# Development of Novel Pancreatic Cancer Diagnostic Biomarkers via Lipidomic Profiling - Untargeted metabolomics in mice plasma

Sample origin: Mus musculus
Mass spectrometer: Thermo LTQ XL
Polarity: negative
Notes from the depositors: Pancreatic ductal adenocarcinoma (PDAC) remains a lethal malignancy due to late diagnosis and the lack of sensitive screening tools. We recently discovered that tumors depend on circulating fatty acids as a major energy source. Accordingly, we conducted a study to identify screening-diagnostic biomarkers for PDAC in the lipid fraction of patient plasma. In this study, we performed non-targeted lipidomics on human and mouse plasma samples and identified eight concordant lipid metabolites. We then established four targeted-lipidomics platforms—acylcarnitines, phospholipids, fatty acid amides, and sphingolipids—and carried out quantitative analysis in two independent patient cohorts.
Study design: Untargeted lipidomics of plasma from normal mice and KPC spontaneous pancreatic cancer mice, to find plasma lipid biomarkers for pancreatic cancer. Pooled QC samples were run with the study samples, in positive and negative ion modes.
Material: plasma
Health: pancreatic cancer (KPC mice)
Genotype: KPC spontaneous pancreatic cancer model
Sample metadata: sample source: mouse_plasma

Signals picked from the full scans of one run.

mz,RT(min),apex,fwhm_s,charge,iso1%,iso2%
77.179,7.44,1.3e5,3,-,-,-
145.916,7.45,1.7e5,3,-,-,-
271.226,7.45,9.9e4,3,-,-,-
172.966,7.46,4.3e5,7,-,-,-
419.307,7.46,1.1e5,3,-,-,-
160.946,7.48,7.3e4,3,-,-,-
174.961,7.49,8.9e4,26,-,-,-
112.985,7.52,2.9e4,11,-,-,-
816.570,7.58,4.6e4,7,1,49,-
145.907,7.58,2.5e4,3,-,-,-
812.575,7.58,2.0e4,3,-,-,-
229.024,7.63,3.0e4,44,-,-,-
115.294,7.64,2.1e4,10,-,-,-
255.231,7.64,1.8e4,5,-,-,-
778.554,7.66,2.3e4,4,-,-,-
145.916,7.67,1.8e4,6,-,-,-
93.385,7.67,1.3e4,7,-,-,-
186.981,7.68,9.3e4,31,-,-,-
878.585,7.69,2.1e4,5,-,-,-
805.573,7.75,2.9e4,8,-,-,-
804.569,7.79,7.2e4,7,-,-,-
206.987,7.79,3.6e4,20,-,-,-
790.533,7.79,1.8e4,5,-,-,-
285.241,7.79,1.4e4,4,-,-,-
115.297,7.80,2.2e4,4,-,-,-
138.019,7.80,1.8e4,8,-,-,-
144.951,7.80,1.6e4,13,-,-,-
115.289,7.81,2.5e4,17,-,-,-
145.918,7.81,2.0e4,6,-,-,-
171.019,7.81,1.7e4,19,-,-,-
77.180,7.81,1.7e4,16,-,-,-
93.387,7.81,1.6e4,8,-,-,-
102.975,7.86,1.8e5,22,-,-,-
854.584,7.93,4.2e4,9,1,57,-
572.428,7.93,2.3e4,4,-,-,-
766.534,7.94,8.3e4,8,1,47,-
303.231,7.97,1.8e4,6,-,-,-
145.912,7.98,1.9e4,8,-,-,-
495.348,8.00,7.3e4,23,-,-,-
360.336,8.00,2.9e4,21,-,-,-
496.353,8.07,2.2e4,21,-,-,-
742.533,8.14,1.5e5,8,1,41,-
279.231,8.14,2.2e4,8,-,-,-
206.987,8.20,5.0e4,5,-,-,-
186.981,8.21,1.3e5,7,-,-,-
174.961,8.21,1.1e5,7,-,-,-
830.585,8.21,7.9e4,21,1,46,-
250.143,8.21,7.8e4,155,-,-,-
160.946,8.21,3.8e4,6,-,-,-
145.924,8.21,2.1e4,5,-,-,-
172.966,8.25,2.2e5,80,-,-,-
192.972,8.25,3.2e4,5,-,-,-
115.301,8.25,3.1e4,5,-,-,-
200.997,8.25,2.5e4,3,-,-,-
656.578,8.29,3.4e4,6,-,-,-
115.297,8.29,3.3e4,15,-,-,-
229.179,8.29,2.6e4,6,-,-,-
201.148,8.30,2.1e4,4,-,-,-
173.117,8.32,3.9e4,16,-,-,-
145.915,8.36,2.5e4,5,-,-,-
669.574,8.42,1.8e4,5,-,-,-
750.538,8.45,4.5e4,8,-,-,-
186.981,8.46,6.4e4,8,-,-,-
102.975,8.46,4.3e4,11,-,-,-
160.946,8.46,3.0e4,13,-,-,-
192.972,8.47,3.1e4,11,-,-,-
115.290,8.48,3.3e4,6,-,-,-
145.917,8.48,2.9e4,8,-,-,-
77.180,8.48,2.3e4,6,-,-,-
93.386,8.48,2.1e4,5,-,-,-
856.600,8.49,4.4e4,15,1,55,-
543.468,8.51,6.3e4,9,1,42,-
115.295,8.54,3.8e4,11,-,-,-
77.185,8.54,2.8e4,6,-,-,-
609.553,8.56,4.3e4,7,-,-,-
669.574,8.57,2.5e4,6,-,-,-
852.651,8.58,5.8e4,8,1,62,-
229.024,8.58,2.9e4,11,-,-,-
285.241,8.58,2.9e4,40,-,-,-
243.195,8.58,2.8e4,43,-,-,-
271.226,8.58,2.7e4,43,-,-,-
313.273,8.58,2.5e4,35,-,-,-
299.257,8.58,2.5e4,44,-,-,-
112.985,8.64,1.2e5,24,-,-,-
115.292,8.65,3.2e4,12,-,-,-
145.913,8.65,2.6e4,4,-,-,-
139.006,8.65,2.3e4,18,-,-,-
187.004,8.67,3.0e4,4,-,-,-
171.019,8.72,1.6e4,7,-,-,-
844.600,8.77,4.3e4,10,-,-,-
257.210,8.85,2.7e4,44,-,-,-
145.086,8.85,2.2e4,5,-,-,-
198.965,8.85,1.7e4,5,-,-,-
187.001,8.86,4.3e4,12,-,-,-
187.133,8.86,2.9e4,19,-,-,-
239.066,8.86,2.8e4,73,-,-,-
669.574,8.86,2.6e4,38,-,-,-
229.179,8.86,2.6e4,15,-,-,-
201.148,8.86,2.4e4,23,-,-,-
157.011,8.86,2.3e4,17,-,-,-
